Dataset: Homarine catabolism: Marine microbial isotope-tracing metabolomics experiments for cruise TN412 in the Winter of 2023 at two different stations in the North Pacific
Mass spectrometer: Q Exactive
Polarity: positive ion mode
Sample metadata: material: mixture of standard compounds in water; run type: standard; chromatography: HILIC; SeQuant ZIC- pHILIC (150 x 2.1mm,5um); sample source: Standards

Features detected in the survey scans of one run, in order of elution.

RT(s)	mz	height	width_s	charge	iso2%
1245	177.055	4.7e4	252	-	-
1245	179.997	3.2e4	32	-	-
1247	73.533	5.7e4	31	-	-
1248	140.004	2.6e5	5	-	-
1248	141.091	3.2e4	59	-	-
1251	77.039	5.5e4	15	-	-
1252	94.546	1.0e5	11	-	-
1256	102.022	2.7e5	18	-	-
1257	77.039	6.0e4	33	-	-
1258	140.004	2.6e5	4	-	-
1258	116.989	7.1e4	28	-	-
1261	98.072	2.8e5	27	-	-
1261	140.082	7.5e4	18	-	-
1262	83.061	2.7e5	69	-	-
1262	94.546	1.3e5	55	-	-
1263	111.092	3.9e4	12	-	-
1264	140.004	2.5e5	7	-	-
1266	143.107	3.0e4	20	-	-
1267	85.077	2.3e5	4	-	-
1267	103.087	8.0e4	5	-	-
1267	122.072	7.1e4	13	-	-
1268	96.089	7.2e4	33	-	-
1270	101.026	1.9e5	5	-	-
1275	140.004	2.6e5	11	-	-
1275	228.196	1.0e5	603	-	-
1275	215.089	6.7e4	10	-	-
1275	149.117	3.5e4	40	-	-
1276	95.050	2.6e5	35	-	-
1276	143.040	8.2e4	27	-	-
1278	142.035	3.0e4	60	-	-
1279	102.022	2.7e5	25	-	-
1283	95.050	2.6e5	6	-	-
1283	75.056	3.1e5	119	-	-
1284	62.061	2.0e5	55	-	-
1286	231.983	2.1e5	498	-	-
1287	140.004	2.7e5	6	-	-
1288	103.087	1.0e5	4	-	-
1288	77.039	6.3e4	7	-	-
1290	141.114	8.5e4	6	-	-
1290	112.062	7.4e4	14	-	-
1290	111.092	6.0e4	8	-	-
1290	69.045	4.4e4	42	-	-
1290	223.097	4.4e4	9	-	-
1290	91.051	3.5e4	10	-	-
1290	503.913	3.1e4	86	-	-
1292	95.050	2.7e5	7	-	-
1292	71.030	3.4e4	20	-	-
1294	73.066	3.9e4	122	-	-
1295	96.089	7.4e4	87	-	-
1296	75.056	3.0e5	17	-	-
1296	85.077	1.3e5	7	-	-
1296	103.087	6.1e4	6	-	-
1297	73.533	5.3e4	4	-	-
1300	140.004	2.6e5	16	-	-
1303	77.039	7.1e4	14	-	-
1304	95.050	2.9e5	40	-	-
1305	94.546	1.2e5	27	-	-
1309	140.004	2.8e5	12	-	-
1309	99.532	9.7e4	33	-	-
1310	118.087	2.9e5	38	-	-
1310	77.039	7.3e4	6	-	-
1312	112.051	3.8e4	116	-	-
1313	269.035	3.4e4	97	-	-
1314	313.144	3.2e4	41	-	-
1315	104.071	2.7e5	18	-	-
1320	140.004	2.5e5	4	-	-
1321	74.061	2.0e5	31	-	-
1321	77.039	7.9e4	48	-	-
1325	140.997	9.7e4	136	-	-
1326	102.022	2.8e5	44	-	-
1326	103.087	8.7e4	10	-	-
1326	69.045	3.8e4	19	-	-
1326	87.092	3.1e4	11	-	-
1327	85.077	2.3e5	15	-	-
1330	176.093	4.7e4	75	-	-
1332	74.061	2.1e5	18	-	-
1333	102.022	2.8e5	4	-	-
1333	94.546	1.2e5	16	-	-
1333	95.025	3.0e4	18	-	-
1335	140.004	2.5e5	8	-	-
1337	60.045	2.6e5	255	-	-
1339	253.952	3.6e4	14	-	-
1340	92.037	1.5e5	20	-	-
1342	199.181	3.1e4	6	-	-
1343	94.546	1.2e5	51	-	-
1345	95.050	3.2e5	16	-	-
1346	113.110	3.5e4	46	-	-
1348	75.056	3.4e5	80	-	-
1350	102.022	2.9e5	20	-	-
1350	83.061	2.2e5	73	-	-
1350	141.114	1.2e5	4	-	-
1350	116.082	5.3e4	6	-	-
1350	120.973	3.1e4	11	-	-
1353	140.004	2.6e5	17	-	-
1355	92.037	1.5e5	29	-	-
1355	123.067	4.9e4	33	-	-
1357	140.004	2.7e5	6	-	-
1359	118.087	3.3e5	22	-	-
1359	74.061	2.4e5	22	-	-
1359	100.087	1.7e5	6	-	-
1359	141.114	1.2e5	4	-	-
1359	60.057	4.1e4	4	-	-
1359	98.978	3.3e4	10	-	-
1360	104.071	2.7e5	159	-	-
1361	85.077	2.5e5	4	-	-
1361	103.087	1.4e5	4	-	-
1361	112.062	9.6e4	20	-	-
1361	159.022	3.3e4	4	-	-
1365	100.051	3.9e4	44	-	-
1365	109.076	3.7e4	24	-	-
1367	125.071	8.2e4	69	-	-
1368	93.022	1.3e5	217	-	-
1368	116.989	9.0e4	21	-	-
1369	140.004	3.1e5	11	-	-
1369	118.035	2.5e5	199	-	-
1369	72.081	1.1e5	54	-	-
1369	83.038	9.0e4	31	-	-
1369	98.978	3.5e4	12	-	-
1371	122.072	1.0e5	43	-	-
1373	149.060	3.0e4	72	-	-
1374	279.002	3.0e4	9	-	-
1375	140.004	3.2e5	7	-	-
1376	156.983	7.6e4	450	-	-
1376	104.908	4.3e4	31	-	-
1377	334.090	3.1e4	140	-	-
1379	143.040	9.7e4	118	-	-
1379	247.961	4.4e4	11	-	-
1381	124.051	4.7e4	69	-	-
1381	142.048	3.1e4	25	-	-
1382	415.982	3.1e4	53	-	-
1384	98.978	4.0e4	6	-	-
1387	71.061	7.6e4	8	-	-
1387	60.057	5.0e4	4	-	-
1387	171.124	4.3e4	8	-	-
1387	130.098	3.6e4	14	-	-
1388	142.002	1.1e5	62	-	-
1388	227.018	1.1e5	85	-	-
1388	98.978	4.3e4	5	-	-
1388	308.991	4.0e4	31	-	-
1388	503.912	4.0e4	19	-	-
1388	229.950	3.5e4	63	-	-
1389	416.979	3.2e4	52	-	-
1389	127.075	3.2e4	35	-	-
1390	226.021	9.1e4	102	-	-
1391	114.956	3.1e5	53	-	-
1391	156.983	9.6e4	71	-	-
1391	161.013	3.3e4	51	-	-
1392	88.024	3.8e4	17	-	-
1393	75.056	2.8e5	11	-	-
1393	83.038	1.4e5	14	-	-
1393	94.546	1.3e5	18	-	-
1393	98.978	4.4e4	6	-	-
1394	190.957	2.6e5	95	-	-
1394	240.998	1.2e5	91	-	-
1394	182.024	1.1e5	95	-	-
1395	199.042	2.0e5	644	-	-
1395	218.003	6.5e4	86	-	-
1395	271.008	5.6e4	51	-	-
1395	270.012	5.1e4	57	-	-
1395	178.023	4.0e4	33	-	-
1395	162.076	3.1e4	13	-	-
1396	191.957	7.5e4	75	-	-
1396	208.967	6.8e4	74	-	-
1397	192.954	7.1e4	91	-	-
1397	101.108	5.7e4	11	-	-
1397	172.946	4.4e4	39	-	-
1398	100.087	2.5e5	6	-	-
1398	75.056	2.5e5	19	-	-
1398	141.114	2.3e5	7	-	-
1398	87.092	1.3e5	6	-	-
1398	83.038	1.2e5	16	-	-
1398	329.964	3.6e4	45	-	-
1398	144.113	3.1e4	5	-	-
1398	313.000	3.0e5	91	-	-
1398	116.989	1.6e5	29	-	-
1398	91.543	1.4e5	32	-	-
1398	94.546	1.1e5	16	-	-
1398	98.978	6.0e4	17	-	-
1398	502.915	3.4e4	67	-	-
1398	473.902	3.3e4	54	-	-
1398	392.288	3.1e4	29	-	-
1399	157.980	1.2e5	96	-	-
1399	115.956	5.9e4	45	-	-
1399	352.981	4.2e4	42	-	-
1399	517.892	4.0e4	19	-	-
1399	285.975	3.6e4	22	-	-
1400	192.990	6.2e4	56	-	-
1400	144.052	3.2e4	47	-	-
1401	269.011	1.7e5	649	-	-
1401	141.005	1.2e5	90	-	-
1401	167.047	9.3e4	58	-	-
1401	188.923	8.3e4	77	-	-
1402	284.988	8.7e4	77	-	-
1402	314.002	8.0e4	97	-	-
1402	88.024	4.3e4	9	-	-
1402	127.017	3.6e4	34	-	-
1403	132.966	3.6e5	48	-	-
1403	217.006	7.6e4	40	-	-
1403	475.935	3.5e4	65	-	-
1405	345.942	4.5e4	21	-	-
